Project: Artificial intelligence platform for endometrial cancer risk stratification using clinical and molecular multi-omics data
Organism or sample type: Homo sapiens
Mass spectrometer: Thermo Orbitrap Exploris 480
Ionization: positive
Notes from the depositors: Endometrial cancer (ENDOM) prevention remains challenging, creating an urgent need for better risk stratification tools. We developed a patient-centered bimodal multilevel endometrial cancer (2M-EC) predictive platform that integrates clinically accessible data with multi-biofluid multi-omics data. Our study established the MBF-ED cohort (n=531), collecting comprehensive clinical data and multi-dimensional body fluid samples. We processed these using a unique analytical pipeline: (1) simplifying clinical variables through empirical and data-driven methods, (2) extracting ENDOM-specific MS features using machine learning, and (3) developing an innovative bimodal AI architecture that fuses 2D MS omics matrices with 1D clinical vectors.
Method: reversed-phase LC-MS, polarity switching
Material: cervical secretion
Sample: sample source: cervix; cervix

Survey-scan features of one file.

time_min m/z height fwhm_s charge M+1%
3.65 469.522 7.3e5 3 - -
3.65 653.119 6.9e5 5 2 127
3.65 396.177 6.0e5 5 - -
3.65 375.818 5.8e5 3 - -
3.66 294.228 1.7e6 4 - -
3.66 436.083 1.3e6 3 - -
3.66 522.897 1.1e6 5 - -
3.66 208.095 9.3e5 3 - -
3.66 416.559 8.6e5 4 3 104
3.66 453.196 8.5e5 5 - -
3.66 624.335 6.3e5 4 2 67
3.66 261.145 6.0e5 5 - -
3.66 203.103 5.6e5 5 - -
3.67 671.823 3.4e6 3 2 65
3.67 605.328 2.5e6 3 2 59
3.67 431.214 1.1e6 4 - -
3.67 523.098 9.7e5 5 - -
3.67 522.697 8.5e5 4 - -
3.67 720.404 7.8e5 3 - -
3.67 458.258 7.5e5 5 - -
3.67 708.359 6.9e5 3 - -
3.67 360.706 6.0e5 3 - -
3.67 859.004 5.8e5 3 - -
3.67 682.814 5.8e5 5 - -
3.67 430.006 5.2e5 5 - -
3.67 616.318 5.1e5 3 - -
3.68 295.166 4.0e6 5 1 16
3.68 573.006 2.0e6 4 3 120
3.68 448.218 1.4e6 4 3 63
3.68 528.611 1.1e6 4 3 87
3.68 317.147 8.1e5 5 - -
3.68 136.076 8.1e5 5 - -
3.68 268.658 5.9e5 4 - -
3.68 630.825 5.8e5 4 - -
3.68 470.728 5.2e5 5 2 78
3.69 540.273 2.5e6 3 2 44
3.69 719.844 1.1e6 3 2 44
3.69 654.850 7.0e5 3 - -
3.69 531.274 6.3e5 5 - -
3.69 813.885 5.7e5 5 2 121
3.69 398.707 5.4e5 4 - -
3.71 683.360 1.4e6 3 2 69
3.71 376.701 1.1e6 5 2 40
3.71 398.456 7.5e5 3 - -
3.71 515.515 6.7e5 3 - -
3.71 515.766 6.2e5 3 - -
3.71 455.909 5.9e5 4 3 69
3.71 649.888 4.9e5 3 - -
3.71 687.017 4.9e5 4 - -
3.72 305.157 5.4e6 4 1 12
3.72 283.176 3.5e6 5 1 10
3.72 287.137 2.2e6 5 - -
3.72 72.081 1.4e6 9 - -
3.72 300.202 1.1e6 5 - -
3.72 377.182 6.4e5 3 - -
3.72 463.617 5.9e5 4 - -
3.72 201.110 5.2e5 8 - -
3.72 723.366 5.0e5 5 - -
3.73 181.072 2.8e6 5 - -
3.73 261.127 1.9e6 5 - -
3.73 321.131 6.3e5 4 - -
3.73 671.300 5.2e5 7 - -
3.74 574.788 2.7e6 5 2 62
3.74 498.922 1.6e6 3 3 96
3.74 332.218 6.8e5 6 - -
3.75 477.256 3.2e6 3 2 48
3.75 447.756 1.6e6 3 2 44
3.75 88.023 1.3e6 3 - -
3.75 262.202 1.1e6 4 - -
3.75 483.937 1.1e6 3 3 89
3.75 573.818 8.6e5 3 2 56
3.75 752.390 8.5e5 5 2 81
3.75 602.513 8.2e5 3 - -
3.75 747.881 7.5e5 5 2 126
3.75 582.103 7.1e5 3 - -
3.75 743.714 6.9e5 3 3 107
3.75 502.095 6.7e5 2 - -
3.75 558.288 5.7e5 5 - -
3.75 581.902 5.4e5 5 - -
3.75 458.527 5.2e5 3 - -
3.75 727.378 5.2e5 3 - -
3.75 558.037 5.2e5 5 - -
3.76 245.186 2.5e6 4 1 16
3.76 533.799 1.5e6 3 2 56
3.76 610.700 1.1e6 4 3 109
3.76 602.313 7.3e5 5 - -
3.76 639.317 6.6e5 4 - -
3.76 448.730 5.9e5 3 2 54
3.76 372.219 5.8e5 5 2 68
3.76 602.714 5.8e5 3 - -
3.76 649.376 5.6e5 4 - -
3.76 173.129 5.4e5 5 - -
3.76 507.266 5.3e5 10 - -
3.77 731.420 2.0e6 3 2 66
3.77 487.949 1.6e6 3 3 78
3.77 609.677 6.4e5 3 - -
3.77 383.793 6.2e5 4 - -
3.78 247.144 5.0e6 4 1 13
3.78 676.335 2.1e6 5 2 57
3.78 901.110 2.1e6 4 3 125
3.78 676.085 1.6e6 5 2 95
3.78 285.100 1.3e6 3 - -
3.78 112.076 9.3e5 4 - -
3.78 239.137 9.2e5 3 - -
3.78 217.155 8.6e5 5 - -
3.79 590.297 3.7e6 3 - -
3.79 541.778 2.0e6 4 2 48
3.79 508.280 1.8e6 3 3 95
3.79 381.713 1.3e6 3 - -
3.79 507.620 8.6e5 3 3 87
3.79 761.919 6.4e5 3 - -
3.79 555.291 6.3e5 4 - -
3.79 318.202 5.3e5 6 - -
3.81 472.439 5.1e6 3 - -
3.81 472.239 3.6e6 4 - -
3.81 472.640 3.1e6 4 - -
3.81 786.393 2.7e6 3 3 122
3.81 590.047 2.4e6 4 2 97
3.81 612.335 1.8e6 3 2 65
3.81 460.277 1.3e6 5 1 25
3.81 381.462 1.1e6 3 - -
3.81 166.086 8.3e5 4 - -
3.81 473.042 7.2e5 3 - -
3.81 482.259 5.5e5 3 - -
3.82 472.841 1.3e6 5 - -
3.82 590.799 1.2e6 4 - -
3.82 534.246 9.4e5 4 2 47
3.82 712.613 6.8e5 3 - -
3.82 495.284 5.4e5 3 - -
3.83 79.018 5.3e6 10 - -
3.83 711.658 2.8e6 4 3 99
3.83 533.996 1.2e6 3 2 78
3.83 365.157 9.2e5 4 - -
3.83 572.972 8.0e5 4 3 123
3.83 326.148 7.9e5 4 - -
3.83 422.156 6.8e5 3 - -
3.83 794.390 6.6e5 3 - -
3.84 349.183 4.6e6 4 1 15
3.84 590.645 4.2e6 3 3 98
3.84 327.201 3.4e6 4 1 15
3.84 344.228 3.2e6 4 1 14
3.84 728.364 6.8e5 6 2 50
3.84 391.708 6.7e5 3 2 33
3.84 885.465 6.1e5 3 2 92
3.84 598.304 5.8e5 3 - -
3.84 485.913 5.1e5 3 3 53
3.84 423.751 5.1e5 3 - -
3.85 118.123 4.6e6 37 - -
3.85 695.358 1.1e6 3 2 66
3.85 918.415 8.3e5 3 1 59
3.85 463.757 7.9e5 3 - -
3.85 463.909 6.2e5 4 3 66
3.86 683.865 1.2e6 3 2 69
3.87 323.702 2.0e6 4 2 41
3.87 996.704 1.3e6 3 - -
3.87 170.118 1.3e6 4 - -
3.87 187.144 1.3e6 4 - -
3.87 997.106 1.0e6 3 - -
3.87 830.756 8.8e5 4 3 120
3.87 712.507 8.2e5 3 - -
3.87 830.588 7.7e5 4 3 130
3.87 712.076 6.6e5 3 - -
3.87 785.056 5.3e5 3 - -
3.87 563.987 5.3e5 3 3 109
3.87 328.223 5.1e5 7 - -
3.88 623.319 1.0e6 4 2 64
3.88 712.363 8.8e5 7 - -
3.88 623.444 8.7e5 3 - -
3.88 712.219 8.4e5 3 - -
3.88 997.307 6.8e5 5 - -
3.88 996.505 6.3e5 5 1 51
3.88 444.250 5.7e5 2 - -
3.88 318.161 5.6e5 3 - -
3.88 561.289 5.4e5 5 - -
3.89 213.110 2.6e6 4 - -
3.89 561.325 1.4e6 4 - -
3.89 326.169 7.8e5 4 - -
3.89 175.034 7.0e5 7 - -
3.91 279.171 7.6e5 5 - -
3.92 245.186 1.1e6 5 - -
3.92 695.887 1.0e6 3 2 46
3.92 467.759 9.4e5 3 2 55
3.92 557.110 9.2e5 3 - -
3.92 695.635 7.2e5 5 2 123
3.92 240.121 6.2e5 5 - -
3.92 557.343 5.8e5 3 - -
3.92 688.384 5.7e5 3 - -
3.93 393.210 4.3e6 3 1 19
3.93 371.228 2.8e6 3 1 29
3.93 585.830 1.8e6 4 2 59
3.93 361.695 1.1e6 3 - -
3.93 409.184 9.0e5 3 - -
3.93 459.730 8.0e5 3 - -
3.93 420.235 7.7e5 3 2 59
3.93 484.585 6.0e5 3 - -
3.94 839.907 5.1e5 5 2 109
3.95 459.590 1.1e6 3 3 83
3.95 197.129 1.1e6 3 - -
3.95 632.584 6.8e5 3 - -
3.95 529.299 6.1e5 3 - -
